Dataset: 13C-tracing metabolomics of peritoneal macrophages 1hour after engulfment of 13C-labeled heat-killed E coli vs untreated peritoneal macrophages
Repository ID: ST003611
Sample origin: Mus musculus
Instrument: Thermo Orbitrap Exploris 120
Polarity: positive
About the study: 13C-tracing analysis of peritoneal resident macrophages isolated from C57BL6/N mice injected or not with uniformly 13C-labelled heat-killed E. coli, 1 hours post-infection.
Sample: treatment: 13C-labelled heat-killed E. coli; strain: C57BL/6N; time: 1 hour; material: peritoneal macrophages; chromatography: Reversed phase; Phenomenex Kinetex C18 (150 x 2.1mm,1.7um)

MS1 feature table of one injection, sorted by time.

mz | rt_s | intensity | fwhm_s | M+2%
131.035 | 234 | 4.1e5 | 2 | -
346.009 | 234 | 2.9e5 | 11 | -
486.961 | 234 | 1.4e5 | 5 | -
115.979 | 234 | 1.2e5 | 2 | -
108.962 | 234 | 6.9e4 | 2 | -
123.964 | 234 | 1.1e5 | 6 | -
253.216 | 234 | 1.1e5 | 2 | -
354.769 | 234 | 8.3e4 | 2 | -
82.022 | 234 | 1.7e5 | 3 | -
169.658 | 234 | 1.4e5 | 4 | -
261.465 | 234 | 1.0e5 | 5 | -
130.159 | 234 | 9.7e4 | 4 | -
169.046 | 234 | 8.1e4 | 8 | -
145.985 | 234 | 1.4e5 | 6 | -
316.891 | 234 | 1.0e5 | 6 | -
86.006 | 234 | 1.0e5 | 4 | -
252.973 | 234 | 8.5e4 | 5 | -
109.524 | 235 | 7.4e5 | 4 | -
173.960 | 235 | 1.4e5 | 4 | -
102.533 | 235 | 1.3e5 | 7 | -
383.331 | 235 | 1.1e5 | 12 | -
89.003 | 235 | 1.1e5 | 3 | -
78.999 | 235 | 1.6e5 | 3 | -
113.519 | 235 | 9.6e4 | 4 | -
185.023 | 235 | 9.5e4 | 8 | -
233.470 | 235 | 6.4e4 | 5 | -
154.992 | 235 | 4.0e5 | 2 | -
98.016 | 235 | 2.5e5 | 2 | -
201.976 | 235 | 1.4e5 | 6 | -
119.957 | 235 | 1.0e5 | 5 | -
168.484 | 235 | 9.1e4 | 8 | -
156.994 | 235 | 7.4e4 | 4 | -
125.535 | 235 | 1.4e5 | 2 | -
496.340 | 235 | 1.2e5 | 4 | -
417.847 | 235 | 1.0e5 | 4 | -
241.884 | 235 | 8.6e4 | 11 | -
154.995 | 236 | 1.4e5 | 4 | -
215.980 | 236 | 1.0e5 | 4 | -
171.035 | 236 | 7.7e4 | 4 | -
158.003 | 236 | 1.2e6 | 15 | -
182.991 | 236 | 1.4e5 | 3 | -
93.004 | 236 | 9.2e4 | 5 | -
123.049 | 236 | 8.7e4 | 7 | -
199.975 | 236 | 1.5e5 | 3 | -
289.927 | 236 | 9.5e4 | 5 | -
306.892 | 236 | 6.8e4 | 12 | -
251.929 | 236 | 6.3e4 | 2 | -
355.876 | 236 | 6.0e4 | 5 | -
94.546 | 237 | 2.0e5 | 6 | -
72.937 | 237 | 1.1e5 | 9 | -
109.516 | 237 | 1.1e5 | 3 | -
114.972 | 237 | 9.9e4 | 5 | -
111.541 | 237 | 7.5e4 | 10 | -
179.991 | 237 | 6.8e4 | 5 | -
175.012 | 237 | 9.6e4 | 6 | -
211.941 | 237 | 7.7e4 | 4 | -
99.015 | 237 | 7.5e4 | 6 | -
141.955 | 237 | 7.1e4 | 5 | -
68.994 | 237 | 1.2e6 | 2 | -
275.938 | 237 | 6.5e4 | 3 | -
161.050 | 237 | 6.4e4 | 4 | -
143.959 | 237 | 1.5e5 | 1 | -
126.030 | 237 | 6.9e4 | 3 | -
131.035 | 238 | 2.4e5 | 2 | -
78.501 | 238 | 1.1e5 | 2 | -
96.011 | 238 | 8.5e4 | 4 | -
91.009 | 238 | 1.0e5 | 4 | -
133.530 | 238 | 9.9e4 | 3 | -
115.527 | 238 | 8.2e4 | 2 | -
184.989 | 238 | 6.4e4 | 6 | -
225.987 | 238 | 5.8e4 | 9 | -
143.959 | 238 | 1.5e5 | 6 | -
182.991 | 238 | 1.2e5 | 1 | -
90.507 | 238 | 8.2e5 | 2 | -
97.969 | 239 | 7.3e4 | 3 | -
188.457 | 239 | 6.9e4 | 2 | -
154.986 | 239 | 1.2e5 | 6 | -
182.980 | 239 | 1.2e5 | 6 | -
102.553 | 239 | 8.0e4 | 6 | -
89.011 | 239 | 1.0e5 | 6 | -
172.991 | 239 | 7.7e4 | 3 | -
201.976 | 239 | 7.1e4 | 2 | -
173.958 | 239 | 6.7e4 | 7 | -
68.993 | 240 | 1.1e6 | 3 | -
114.558 | 240 | 8.7e4 | 7 | -
258.886 | 240 | 7.8e4 | 12 | -
367.336 | 240 | 7.1e4 | 4 | -
176.013 | 240 | 2.3e5 | 4 | -
363.790 | 240 | 6.9e4 | 8 | -
302.896 | 240 | 6.6e4 | 11 | -
318.908 | 240 | 6.0e4 | 4 | -
100.014 | 240 | 1.7e5 | 12 | -
101.012 | 241 | 1.1e5 | 7 | -
170.488 | 241 | 7.0e4 | 2 | -
90.507 | 241 | 7.4e5 | 2 | -
147.970 | 241 | 2.7e5 | 14 | -
371.316 | 241 | 5.9e4 | 9 | -
172.956 | 241 | 1.2e6 | 2 | -
94.546 | 241 | 1.9e5 | 9 | -
94.547 | 241 | 1.2e5 | 3 | -
